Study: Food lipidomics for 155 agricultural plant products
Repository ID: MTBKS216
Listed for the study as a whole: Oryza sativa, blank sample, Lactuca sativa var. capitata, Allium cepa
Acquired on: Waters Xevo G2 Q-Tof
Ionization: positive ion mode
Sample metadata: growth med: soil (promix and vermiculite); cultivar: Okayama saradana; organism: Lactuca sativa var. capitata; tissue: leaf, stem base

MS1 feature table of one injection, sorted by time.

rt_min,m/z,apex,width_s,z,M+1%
2.98,771.5336,5.6e2,7,-,-
2.98,712.5016,4.4e2,6,1,40
2.98,778.5350,3.8e2,12,-,-
2.98,690.4872,3.7e2,7,-,-
2.98,822.5817,3.6e2,8,-,-
2.98,341.2928,3.0e2,7,-,-
2.99,812.5432,1.5e3,7,-,-
2.99,794.5385,1.2e3,6,-,-
2.99,170.1310,4.9e2,5,-,-
2.99,586.4462,4.9e2,3,-,-
2.99,714.5132,4.5e2,10,-,-
2.99,617.4065,3.2e2,5,-,-
2.99,844.5772,3.0e2,5,-,-
3.00,323.3297,1.1e3,5,-,-
3.00,860.5560,1.1e3,5,-,-
3.01,796.5611,8.2e2,8,-,-
3.01,781.5486,5.8e2,4,-,-
3.01,866.6003,4.1e2,10,-,-
3.02,601.3445,1.0e3,6,1,32
3.02,147.9300,7.9e2,4,-,-
3.02,690.5015,5.6e2,11,-,-
3.04,441.7947,7.9e2,8,2,65
3.04,350.2614,7.5e2,4,-,-
3.04,840.5404,5.8e2,10,-,-
3.04,812.5268,5.5e2,6,-,-
3.04,171.1527,4.2e2,6,-,-
3.04,420.7856,3.3e2,5,-,-
3.06,442.7999,1.5e3,5,-,-
3.06,433.7926,8.5e2,6,-,-
3.06,422.2848,7.5e2,5,-,-
3.06,184.0726,5.0e2,8,-,-
3.06,840.5273,4.9e2,15,-,-
3.06,770.5453,3.9e2,16,-,-
3.06,627.4808,3.4e2,11,-,-
3.08,617.4197,6.6e2,14,-,-
3.11,450.3551,1.0e3,7,-,-
3.11,261.1464,6.9e2,9,-,-
3.11,191.0682,6.1e2,8,-,-
3.11,520.3531,4.7e2,6,-,-
3.11,343.2752,3.9e2,9,-,-
3.11,251.1272,3.0e2,7,-,-
3.13,569.4315,1.2e3,8,-,-
3.13,411.7838,9.3e2,9,-,-
3.13,795.5507,7.1e2,9,-,-
3.13,788.5458,4.7e2,10,-,-
3.16,775.5454,6.2e2,4,-,-
3.16,776.5360,4.1e2,9,-,-
3.17,824.5634,8.4e2,7,-,-
3.17,613.4774,7.6e2,11,-,-
3.17,791.5328,7.6e2,6,-,-
3.17,817.5446,4.5e2,10,-,-
3.17,1003.6052,3.0e2,11,-,-
3.19,849.5773,1.5e3,7,-,-
3.19,333.2608,1.0e3,6,-,-
3.19,338.2611,8.2e2,9,-,-
3.19,857.3675,7.8e2,4,-,-
3.19,815.5671,6.8e2,15,-,-
3.19,824.5198,6.1e2,7,-,-
3.19,792.5199,5.8e2,6,-,-
3.19,429.7979,4.4e2,6,-,-
3.19,190.9534,4.2e2,7,-,-
3.19,431.3078,3.9e2,8,-,-
3.21,582.4116,1.3e3,6,-,-
3.21,812.5525,9.7e2,7,-,-
3.21,190.9571,6.4e2,18,-,-
3.21,884.5918,5.9e2,11,-,-
3.21,611.4725,5.5e2,11,-,-
3.21,402.2849,5.5e2,9,-,-
3.21,763.5106,3.8e2,11,-,-
3.23,409.7805,1.4e3,7,-,-
3.23,661.5328,7.4e2,6,-,-
3.23,773.5554,6.9e2,15,-,-
3.23,781.5356,6.9e2,15,1,76
3.23,421.7826,5.2e2,10,-,-
3.23,351.2622,4.8e2,8,-,-
3.23,837.5346,4.7e2,6,-,-
3.23,838.5730,3.6e2,17,-,-
3.24,765.4733,1.3e3,4,-,-
3.24,409.7711,1.2e3,10,-,-
3.24,430.8017,1.1e3,8,-,-
3.24,781.5171,7.2e2,8,-,-
3.24,845.5258,3.5e2,4,-,-
3.24,866.5790,3.1e2,9,-,-
3.27,828.5960,9.8e2,7,-,-
3.27,783.5274,9.8e2,10,-,-
3.28,804.5397,5.1e2,5,-,-
3.28,615.4977,4.9e2,5,-,-
3.28,825.5859,3.9e2,7,-,-
3.30,790.5519,1.2e3,7,-,-
3.30,777.5608,5.3e2,6,-,-
3.30,853.6200,5.1e2,10,-,-
3.30,420.7693,4.9e2,6,-,-
3.30,794.5257,4.0e2,8,-,-
3.32,816.5477,9.9e2,15,-,-
3.32,337.2756,9.9e2,4,-,-
3.32,773.5336,9.8e2,6,-,-
3.32,606.4511,8.0e2,5,-,-
3.32,817.5674,6.5e2,11,-,-
3.32,768.4956,6.2e2,7,-,-
3.32,829.5867,4.1e2,7,-,-
3.34,775.5639,7.4e2,13,-,-
3.34,170.1266,5.6e2,19,-,-
3.34,773.5706,5.2e2,8,-,-
3.34,717.4652,3.9e2,9,-,-
3.34,762.5130,3.4e2,17,-,-
3.35,565.4047,1.4e3,7,-,-
3.35,147.9321,6.9e2,27,-,-
3.35,812.5808,6.6e2,18,1,77
3.35,430.7960,5.7e2,6,-,-
3.35,184.0752,3.1e2,15,-,-
3.36,799.5768,9.8e2,11,-,-
3.36,759.5052,9.3e2,3,-,-
3.36,794.5354,3.6e2,12,-,-
3.36,734.4760,3.2e2,7,-,-
3.40,823.5628,8.5e2,9,-,-
3.40,714.5110,6.9e2,24,-,-
3.40,715.5124,6.8e2,9,-,-
3.40,836.5676,5.5e2,6,-,-
3.40,757.5557,3.9e2,9,-,-
3.43,322.2705,8.3e2,14,-,-
3.43,427.2960,6.3e2,8,-,-
3.46,283.2063,1.4e3,6,-,-
3.46,722.4984,1.2e3,17,-,-
3.46,201.1657,1.0e3,11,-,-
3.46,322.2637,8.0e2,9,-,-
3.46,133.1003,5.0e2,8,-,-
3.50,787.5120,4.1e2,12,-,-
3.53,769.4991,5.7e2,8,-,-
3.60,739.5170,8.3e2,8,-,-
3.60,806.5503,7.5e2,19,-,-
3.64,848.5659,1.5e3,11,1,48
3.64,716.5070,8.3e2,13,-,-
3.64,149.9326,6.6e2,11,-,-
3.71,1446.9863,8.3e2,13,-,-
3.75,791.5606,1.3e3,17,-,-
3.78,797.5889,9.3e2,15,-,-
3.89,822.5597,6.9e2,26,-,-
3.92,334.2667,1.4e3,9,-,-
3.92,1418.0196,9.8e2,13,-,-
3.92,1507.0561,9.7e2,13,-,-
3.92,848.5807,9.0e2,9,-,-
4.00,1403.0026,1.4e3,19,-,-
4.00,1544.0977,1.1e3,15,-,-
4.00,1507.1080,1.1e3,13,1,129
4.04,787.5694,1.3e3,13,-,-
4.07,313.2694,1.2e3,18,-,-
4.07,903.5719,8.1e2,18,-,-
4.11,392.7752,1.5e3,15,-,-
4.11,1419.0397,1.4e3,15,-,-
4.11,322.7692,1.4e3,11,-,-
4.11,904.5693,8.6e2,18,-,-
4.11,1509.0919,5.3e2,24,-,-
4.11,729.5407,3.8e2,24,-,-
4.14,184.0735,1.2e3,30,-,-
4.18,680.5249,1.4e3,9,-,-
4.18,1421.0674,1.2e3,7,-,-
4.18,763.5960,8.6e2,13,-,-
4.18,757.7921,4.1e2,18,-,-
4.22,950.6169,3.6e2,13,-,-
4.25,322.2657,8.3e2,17,-,-
4.25,818.6074,5.8e2,15,-,-
4.29,1567.1487,1.1e3,17,-,-
4.29,782.4584,4.1e2,8,-,-
4.32,604.5406,1.3e3,13,-,-
4.32,748.5973,6.2e2,19,-,-
4.36,391.2862,9.7e2,10,-,-
4.36,190.9598,7.0e2,29,-,-
4.36,974.6856,3.2e2,11,-,-
4.39,826.5986,1.3e3,30,-,-
4.39,445.3647,9.9e2,7,-,-
4.46,803.5678,8.7e2,10,-,-
4.46,966.5813,6.2e2,19,-,-
4.46,606.4953,3.3e2,16,-,-
4.50,989.6943,1.4e3,9,-,-
4.50,922.5032,1.4e3,8,-,-
4.53,814.5474,4.6e2,13,-,-
4.56,637.4792,8.3e2,8,-,-
4.56,760.2967,5.5e2,15,-,-
4.56,446.3632,4.6e2,13,-,-
4.60,904.5600,5.2e2,34,-,-
4.62,706.5480,3.9e2,17,-,-
4.66,786.4210,6.2e2,15,-,-
4.66,793.5636,4.4e2,16,-,-
4.66,605.5559,3.6e2,11,-,-
4.66,917.5482,2.9e2,13,-,-
4.69,817.5808,5.5e2,9,-,-
4.72,775.5759,8.0e2,19,-,-
4.72,188.9590,6.5e2,44,-,-
4.72,888.5178,5.5e2,9,-,-
4.72,792.5527,4.9e2,17,-,-
4.74,690.5122,8.9e2,19,-,-
4.74,716.5294,8.4e2,25,-,-
4.78,796.5850,1.3e3,13,1,47
4.78,574.4818,9.1e2,15,-,-
4.78,806.5799,6.0e2,14,-,-
4.78,798.6227,5.3e2,15,-,-
4.78,596.4565,2.9e2,8,-,-
4.81,147.9292,6.0e2,12,-,-
4.81,571.4338,5.8e2,11,-,-
4.81,190.9549,5.7e2,26,-,-
4.81,129.0976,3.0e2,23,-,-
4.85,570.4413,1.5e3,19,-,-
4.85,445.3679,1.4e3,10,-,-
4.85,649.5572,6.2e2,11,-,-
4.85,149.0248,5.6e2,17,-,-
4.85,638.5502,4.1e2,9,-,-
4.85,597.4557,3.1e2,18,-,-
4.89,149.9301,9.5e2,19,-,-
4.89,950.5907,8.6e2,10,-,-
4.89,760.4654,4.8e2,14,-,-
4.89,171.1472,3.2e2,27,-,-
4.91,550.4171,1.4e3,11,-,-
4.91,714.5243,1.0e3,22,-,-
4.91,170.1276,8.1e2,22,-,-
4.91,747.5703,3.7e2,12,-,-
4.91,688.4936,3.7e2,24,-,-
4.94,448.8420,8.0e2,5,2,44
4.94,842.5557,5.2e2,13,-,-
4.96,757.5720,1.3e3,26,-,-
4.96,584.5249,1.1e3,7,-,-
4.96,147.9331,1.0e3,31,-,-
4.96,838.6486,6.0e2,11,-,-
4.96,641.5840,3.7e2,7,-,-
4.98,949.6021,1.1e3,9,-,-
4.98,550.4941,6.8e2,8,-,-
5.00,810.5926,7.1e2,12,-,-
5.00,550.4682,6.6e2,5,-,-
5.00,826.6152,5.7e2,12,-,-
5.01,763.6066,8.3e2,30,1,42
5.01,149.9266,7.9e2,16,-,-
5.01,827.6373,6.5e2,5,-,-
5.01,657.5853,4.0e2,11,-,-
5.01,778.5668,3.2e2,22,-,-
5.02,852.6507,5.6e2,11,-,-
5.02,967.5855,4.8e2,8,-,-
5.02,392.2828,3.8e2,16,-,-
5.04,715.5023,5.2e2,9,-,-
5.04,190.9562,5.0e2,15,-,-
5.04,704.5335,3.0e2,10,-,-
5.07,726.6222,9.7e2,8,-,-
5.07,625.5551,9.0e2,8,-,-
5.07,817.6374,5.4e2,13,-,-
5.07,666.5896,4.2e2,9,-,-
5.12,842.5888,9.7e2,11,-,-
5.12,716.5183,8.0e2,10,-,-
5.12,840.6587,7.9e2,16,-,-
5.12,826.6539,4.1e2,16,-,-
5.15,569.4319,1.3e3,7,-,-
5.15,889.5705,1.1e3,10,-,-
5.15,188.9540,1.0e3,14,-,-
5.18,954.6116,3.7e2,8,-,-
5.23,1340.3220,1.5e3,6,-,-
5.23,1465.9995,5.3e2,8,-,-
5.23,892.2952,3.7e2,7,-,-
5.23,897.2034,2.9e2,7,-,-
5.24,616.2515,4.6e2,7,-,-
5.26,952.6280,3.6e2,4,-,-
5.28,940.5378,8.0e2,9,-,-
5.30,870.7064,1.1e3,8,-,-
5.30,662.5783,6.0e2,8,-,-
5.34,785.5849,1.3e3,25,-,-
5.34,787.6102,1.1e3,12,-,-
5.34,813.6240,8.0e2,10,-,-
5.34,460.3668,7.0e2,10,-,-
5.37,783.5735,1.1e3,8,-,-
5.37,870.6401,7.2e2,13,-,-
5.37,580.5488,5.1e2,8,-,-
5.37,870.5945,4.4e2,10,-,-
5.41,147.9300,1.2e3,13,-,-
5.44,569.4322,1.1e3,19,-,-
5.44,768.6336,1.0e3,18,1,58
5.44,555.4371,8.3e2,5,-,-
5.44,167.0344,3.9e2,15,-,-
5.44,567.4257,3.4e2,17,-,-
5.44,716.5371,3.4e2,11,-,-
5.44,552.5105,3.3e2,9,-,-
5.46,597.4317,9.9e2,18,-,-
5.46,855.6521,6.8e2,9,-,-
5.46,149.0221,6.0e2,22,-,-
5.46,691.5113,5.8e2,11,-,-
5.49,812.6159,1.3e3,23,-,-
5.49,868.5555,1.2e3,13,-,-
5.49,783.5890,1.2e3,15,-,-
5.49,579.5193,9.5e2,9,-,-
5.49,748.6038,6.1e2,9,-,-
5.52,991.6120,8.2e2,17,-,-
5.52,715.4976,4.0e2,16,-,-
5.52,661.5945,3.4e2,16,-,-
5.56,830.6888,9.1e2,10,-,-
5.56,568.4379,6.2e2,14,-,-
5.60,190.9569,9.2e2,19,-,-
5.60,568.4176,6.2e2,19,-,-
5.63,783.5758,1.4e3,19,-,-
5.63,536.4188,6.1e2,22,-,-
5.63,757.5891,5.1e2,21,-,-
5.63,715.5217,4.4e2,15,-,-
5.66,992.6261,1.2e3,11,-,-
5.66,859.6605,7.5e2,13,-,-
5.69,991.6241,9.7e2,19,-,-
5.69,536.4440,7.3e2,22,-,-
5.69,190.9616,6.5e2,22,-,-
5.69,996.7909,5.7e2,7,-,-
5.69,1045.7861,4.6e2,7,-,-
5.69,149.0254,3.4e2,21,-,-
5.71,771.6499,1.5e3,21,-,-
5.71,885.5739,9.5e2,24,-,-
5.71,842.5584,7.0e2,13,-,-
5.71,716.5124,6.3e2,17,-,-
5.71,555.4477,5.2e2,18,-,-
5.71,799.6017,4.3e2,7,-,-
5.75,799.6286,1.0e3,8,-,-
5.75,536.4370,1.0e3,20,-,-
5.75,1071.7992,1.0e3,8,-,-
5.75,688.6348,8.3e2,19,-,-
5.75,804.6695,8.2e2,13,-,-
5.75,898.6936,5.0e2,17,-,-
5.75,169.1322,3.8e2,45,-,-
5.78,575.5001,1.3e3,13,1,34
5.78,425.2918,8.9e2,17,-,-
5.78,716.5307,6.0e2,17,-,-
5.78,188.9568,5.8e2,53,-,-
5.78,792.5747,3.1e2,15,-,-
5.84,896.6793,1.3e3,12,1,59
5.84,448.8396,1.1e3,13,2,66
5.84,688.5042,4.7e2,17,-,-
5.84,426.3025,4.0e2,17,-,-
5.88,640.5875,1.3e3,6,-,-
5.88,935.5834,1.0e3,9,-,-
5.88,785.5664,9.3e2,14,-,-
5.88,378.3313,7.2e2,17,-,-
5.91,801.6401,6.0e2,13,-,-
5.91,894.6918,5.5e2,15,-,-
5.91,757.5433,4.8e2,26,-,-
5.91,549.4903,3.4e2,13,-,-
5.94,800.6518,1.3e3,12,-,-
5.94,409.3866,7.8e2,15,-,-
5.94,190.9583,5.9e2,14,-,-
5.97,861.6565,1.2e3,7,-,-
5.97,407.2769,1.2e3,5,-,-
5.97,896.6612,1.1e3,11,-,-
5.97,824.6799,7.1e2,8,-,-
5.97,170.1319,6.9e2,17,-,-
5.97,877.6053,4.6e2,17,-,-
5.97,169.1360,3.6e2,15,-,-
5.97,601.4221,3.4e2,9,-,-
5.99,489.4654,1.3e3,6,-,-
5.99,507.4732,1.3e3,9,-,-
5.99,516.5116,7.4e2,11,-,-
5.99,402.2909,4.8e2,12,-,-
5.99,808.5488,4.4e2,39,-,-
5.99,712.5114,3.5e2,13,-,-
6.03,766.6341,6.0e2,9,-,-
6.03,1028.7768,5.3e2,17,-,-
6.03,188.9623,4.9e2,9,-,-
6.03,850.5988,4.4e2,17,-,-
6.03,673.4844,4.3e2,9,-,-
6.07,1002.7839,6.9e2,9,-,-
6.07,873.1008,3.1e2,15,-,-
6.12,871.2552,1.0e3,9,-,-
6.12,1031.8027,7.5e2,12,-,-
6.12,872.1091,4.0e2,13,-,-
6.12,874.0126,3.9e2,13,-,-
6.15,786.5985,6.8e2,13,-,-
6.15,1030.8067,6.7e2,14,-,-
6.15,909.5273,4.5e2,17,-,-
6.15,915.5496,3.3e2,23,-,-
6.15,847.7231,3.2e2,11,-,-
6.19,165.1275,1.4e3,9,-,-
6.19,797.6642,1.2e3,6,-,-
6.19,712.4914,1.1e3,19,-,-
6.19,808.5356,6.1e2,13,-,-
6.19,839.6588,5.5e2,7,-,-
6.19,653.5840,4.9e2,25,-,-
6.19,524.5048,4.4e2,17,-,-
6.19,840.6434,4.4e2,18,-,-
6.22,714.5068,1.4e3,71,1,42
6.22,784.5353,4.5e2,12,-,-
6.22,756.5305,3.8e2,12,-,-
6.26,897.7003,1.2e3,16,-,-
6.26,391.2699,3.3e2,11,-,-
6.29,718.5494,6.4e2,13,-,-
6.29,429.3703,5.2e2,20,-,-
6.29,910.5320,3.2e2,18,-,-
6.29,781.5690,3.2e2,17,-,-
6.32,1032.8080,7.7e2,16,-,-
6.32,427.3012,7.5e2,9,-,-
6.32,715.5192,5.3e2,5,-,-
6.32,190.9535,4.6e2,32,-,-
6.32,177.1605,4.5e2,14,-,-
6.32,125.1074,3.6e2,11,-,-
6.32,908.5146,2.9e2,16,-,-
6.34,716.5183,7.6e2,18,-,-
6.34,745.5854,6.8e2,5,-,-
6.34,426.2989,6.5e2,21,2,39
6.34,929.6272,6.1e2,13,-,-
6.34,691.5174,5.9e2,20,1,58
6.34,761.5672,5.3e2,11,-,-
6.34,203.1806,3.1e2,25,-,-
6.37,649.6047,1.1e3,5,-,-
6.37,786.5845,8.9e2,36,1,71
